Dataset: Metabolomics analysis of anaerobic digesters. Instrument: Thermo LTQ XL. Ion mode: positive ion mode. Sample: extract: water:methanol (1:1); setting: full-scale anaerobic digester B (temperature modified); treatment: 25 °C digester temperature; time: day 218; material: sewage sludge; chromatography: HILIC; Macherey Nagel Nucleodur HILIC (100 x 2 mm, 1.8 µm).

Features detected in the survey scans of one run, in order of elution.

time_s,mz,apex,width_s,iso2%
1028,321.130,1.0e4,8,-
1028,200.031,9.1e3,14,-
1028,273.167,8.2e3,8,-
1029,202.019,1.2e4,17,-
1030,122.964,9.8e3,10,-
1031,344.167,1.7e4,102,-
1031,114.091,1.7e4,12,-
1031,391.224,1.0e4,4,-
1031,146.099,9.9e3,6,-
1032,158.996,2.2e5,46,-
1032,81.987,3.5e4,10,-
1032,193.143,1.2e4,10,-
1032,139.990,1.2e4,12,-
1032,150.094,1.2e4,29,-
1032,524.305,9.8e3,29,-
1032,218.974,8.9e3,7,-
1032,298.994,8.9e3,27,-
1032,261.130,7.5e3,20,-
1033,474.974,1.2e4,16,-
1033,288.117,1.1e4,17,-
1033,166.114,1.0e4,21,-
1034,167.963,3.3e4,21,-
1034,325.072,1.5e4,32,-
1034,326.066,1.4e4,45,-
1034,207.159,1.2e4,16,-
1034,114.892,8.7e3,29,-
1034,180.950,8.3e3,19,-
1035,200.014,1.0e4,12,-
1035,200.029,9.7e3,11,-
1035,241.528,8.5e3,9,-
1036,200.028,2.1e4,23,-
1036,286.121,1.1e4,8,-
1036,123.093,9.4e3,5,-
1037,165.051,8.5e3,10,-
1038,105.042,1.6e4,23,-
1038,199.180,8.7e3,14,-
1039,204.995,5.2e4,158,-
1039,98.975,1.4e4,11,-
1040,77.071,1.9e4,9,-
1040,146.099,1.1e4,15,-
1040,256.946,9.1e3,18,-
1040,185.021,7.7e3,10,-
1041,317.989,9.9e3,17,-
1041,546.400,9.4e3,13,-
1041,172.152,7.5e3,8,-
1042,242.087,1.0e4,8,-
1042,507.328,2.2e4,11,-
1042,325.072,1.5e4,7,-
1042,183.976,1.1e4,15,-
1042,309.097,8.5e3,25,-
1043,165.109,1.8e5,13,-
1044,241.049,2.6e4,70,-
1044,79.988,1.4e4,32,-
1044,168.122,1.2e4,22,-
1044,200.042,1.1e4,30,-
1044,155.154,1.0e4,83,-
1044,256.948,9.6e3,26,-
1045,358.367,1.4e4,17,-
1045,153.090,1.4e4,11,-
1045,109.076,9.7e3,13,-
1045,267.171,9.2e3,12,-
1046,59.059,2.2e4,7,-
1047,104.107,1.2e4,9,-
1047,164.096,8.3e3,6,-
1047,321.131,7.6e3,13,-
1048,140.001,4.0e5,12,-
1048,164.102,1.7e4,16,-
1048,124.086,1.1e4,54,-
1049,158.985,2.0e4,18,-
1049,193.143,9.5e3,12,-
1050,96.921,1.7e4,26,-
1050,464.306,1.1e4,8,-
1050,183.061,8.3e3,8,-
1050,207.159,7.8e3,6,-
1050,122.964,7.6e3,7,-
1050,306.264,7.6e3,11,-
1050,77.071,2.0e4,9,-
1051,358.012,1.1e4,16,-
1051,240.015,9.0e3,12,-
1052,287.117,8.1e4,44,-
1052,98.975,2.3e4,12,-
1052,181.978,1.4e4,33,-
1052,183.047,1.3e4,12,-
1052,227.001,1.2e4,16,-
1054,65.019,1.5e4,20,-
1054,61.047,1.3e4,84,-
1054,286.108,1.2e4,11,-
1054,326.067,1.2e4,18,-
1054,261.130,1.1e4,45,-
1056,146.099,1.0e4,4,-
1057,105.042,2.1e4,36,-
1057,151.096,1.8e4,17,-
1057,166.113,1.1e4,10,-
1057,199.180,9.3e3,15,-
1057,182.947,7.8e3,9,-
1057,139.991,7.8e3,5,-
1058,77.071,2.5e4,5,-
1058,286.120,1.0e4,18,-
1058,298.994,7.8e3,14,-
1059,112.895,2.6e4,41,-
